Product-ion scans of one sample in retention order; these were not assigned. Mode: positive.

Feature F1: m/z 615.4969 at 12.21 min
{"mz_array": [87.0378,103.0719,110.0691,121.1007,141.1290,179.1340,216.9257,226.9516,242.9324,254.2750,260.2374,263.2767,305.2998,308.9543,313.2003,331.8775,344.9100,392.2678,475.3193,481.2493,546.4875,559.3170,577.5132,612.5637,612.6311,613.5081,613.6531,615.4949],
 "intensity_array": [1666,1545,2363,2030,1484,1758,1545,1637,1455,1606,1576,1697,1455,1425,1879,1364,1455,1545,1788,1394,1788,2000,1606,1455,1455,1576,1394,10000]}

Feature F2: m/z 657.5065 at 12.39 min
{"mz_array": [95.0829,99.0805,133.0849,141.1193,141.1618,143.0672,174.1339,177.1055,190.1360,218.9384,233.0179,260.1983,271.1530,274.8975,301.2176,317.2106,328.3156,339.2951,341.3043,394.3801,460.7309,498.9122,572.5618,587.4625,603.4095,621.0575,649.3280,657.5060],
 "intensity_array": [504,468,530,539,618,565,459,592,459,442,442,459,530,442,442,1263,477,477,813,468,459,530,442,715,583,477,539,10000]}

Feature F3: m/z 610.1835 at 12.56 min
{"mz_array": [192.8843,211.7535,221.0842,222.0845,225.0784,240.0990,264.2690,266.9915,281.0517,282.3127,282.3534,283.3129,285.0090,287.0051,294.2783,299.0602,300.0638,308.3214,344.3445,344.9723,355.0696,356.0717,357.0658,373.0851,400.9822,416.0323,418.9918,419.9944],
 "intensity_array": [1710,1874,4380,1593,1545,2343,1616,2646,2646,2974,1639,2014,6157,1522,1803,4216,2505,1569,1710,1639,10000,2155,2037,2084,2272,3350,1545,2529]}

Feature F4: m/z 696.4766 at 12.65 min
{"mz_array": [87.0435,215.1021,216.9194,233.1697,283.2596,291.2208,292.3073,315.1236,368.3850,381.1574,435.2817,453.3662,472.3371,500.9839,560.4999,561.3159,561.5043,561.5828,562.2111,562.5049,566.5607,567.3464,591.6310,625.5067,631.4800,639.4830,640.4989,694.6287],
 "intensity_array": [773,546,523,682,500,626,603,785,717,580,535,558,500,535,10000,785,3503,990,580,1525,546,648,580,603,580,967,1309,1172]}

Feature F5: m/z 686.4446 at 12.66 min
{"mz_array": [89.0541,120.9714,133.0873,149.0225,239.1481,296.8075,299.2509,317.2090,336.3553,337.3861,404.9474,427.1454,443.1975,483.3702,498.2689,523.4327,560.5031,561.5015,565.7613,578.5091,598.6192,614.9990,644.5603,647.3492,683.5287,683.6229,684.5516,684.8397],
 "intensity_array": [886,958,1205,1152,1046,1082,975,851,1809,886,975,905,958,869,815,1046,10000,2092,815,1064,940,833,886,833,993,905,1064,798]}

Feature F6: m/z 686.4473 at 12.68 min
{"mz_array": [121.9506,140.8949,242.2783,262.1675,264.2768,301.2070,316.2074,317.2067,336.3631,356.2949,410.8809,456.2611,487.2628,509.4055,549.4390,555.2560,560.5009,561.3151,561.5073,563.5184,599.5769,615.4962,617.4063,642.5170,683.4214,683.5372,684.5898,684.6349],
 "intensity_array": [932,1437,1029,932,1359,874,971,1864,1456,1301,1146,932,990,990,1282,893,10000,912,6660,1165,893,1010,893,1088,874,2019,2407,1378]}

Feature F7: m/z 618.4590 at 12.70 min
{"mz_array": [151.1459,168.1111,205.1094,207.0985,227.1497,253.2101,350.3348,359.0641,360.0795,362.3124,389.2955,447.4672,490.2906,501.2410,515.3494,549.3085,549.4343,550.5252,560.4945,560.5927,560.7027,561.5054,562.4859,562.5298,573.3700,614.0319,615.5798,616.5798],
 "intensity_array": [1113,1075,1421,845,1248,1248,1017,1171,806,825,921,825,883,691,806,691,1324,883,10000,845,1152,3186,1056,921,748,748,1497,2476]}

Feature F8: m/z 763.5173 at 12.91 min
{"mz_array": [90.9743,99.0629,101.0686,102.0612,133.1035,158.9582,165.1172,178.1259,184.0735,185.0706,200.1242,272.9668,288.2064,344.9948,392.8152,439.2314,509.4205,538.9882,561.5146,608.4117,611.2148,639.4958,701.6102,702.6163,760.4254,760.4795,760.5777,761.4989],
 "intensity_array": [993,759,10000,1309,829,643,900,853,2688,1098,876,643,911,619,713,701,771,619,782,689,782,1309,643,677,677,911,958,1016]}

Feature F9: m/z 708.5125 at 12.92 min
{"mz_array": [101.0674,174.1500,185.0745,216.9169,261.1682,264.2679,299.2617,317.2131,327.2905,351.2520,357.0130,383.1438,389.2655,475.4753,495.2651,496.5273,551.3276,552.3169,561.4863,607.3912,608.4656,609.5204,639.5038,663.4515,664.4564,665.4572,705.5227,706.5862],
 "intensity_array": [1422,1400,1022,1178,1067,1200,1067,1133,1311,1333,1533,1289,1333,1133,3044,1044,5332,1355,1533,5801,1089,1533,2756,10000,1689,3289,1111,1400]}

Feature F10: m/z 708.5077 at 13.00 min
{"mz_array": [120.9643,184.0716,190.9695,269.8179,367.2357,368.3566,439.2018,440.2021,494.9662,495.2628,496.2640,497.2627,551.3258,552.3301,552.4274,553.3306,553.4100,607.3879,607.4817,608.3907,609.3949,663.4499,664.4529,665.1837,665.4539,665.5458,666.4656,708.5181],
 "intensity_array": [326,536,346,331,301,286,597,461,376,5615,1510,597,8228,4219,281,1174,376,10000,486,4143,958,9731,3848,376,912,341,406,572]}

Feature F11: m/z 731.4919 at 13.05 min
{"mz_array": [86.0981,87.0451,113.1309,162.0508,175.1298,177.1270,184.0719,216.9226,242.9291,316.3531,355.2458,389.2417,530.5385,569.4133,588.0927,591.4948,607.4066,608.4016,617.5110,660.5109,682.3091,685.4418,686.4376,687.4432,688.4458,727.4710,729.4672,729.5721],
 "intensity_array": [434,500,405,397,493,442,1501,508,390,471,449,412,397,449,419,522,471,456,596,383,500,729,9795,10000,1766,773,383,383]}

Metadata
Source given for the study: Homo sapiens
Acquired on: maXis
Preparation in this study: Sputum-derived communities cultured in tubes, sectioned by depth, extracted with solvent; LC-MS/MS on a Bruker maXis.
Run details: material: sputum culture section
Project: 3D WinCF Tubes
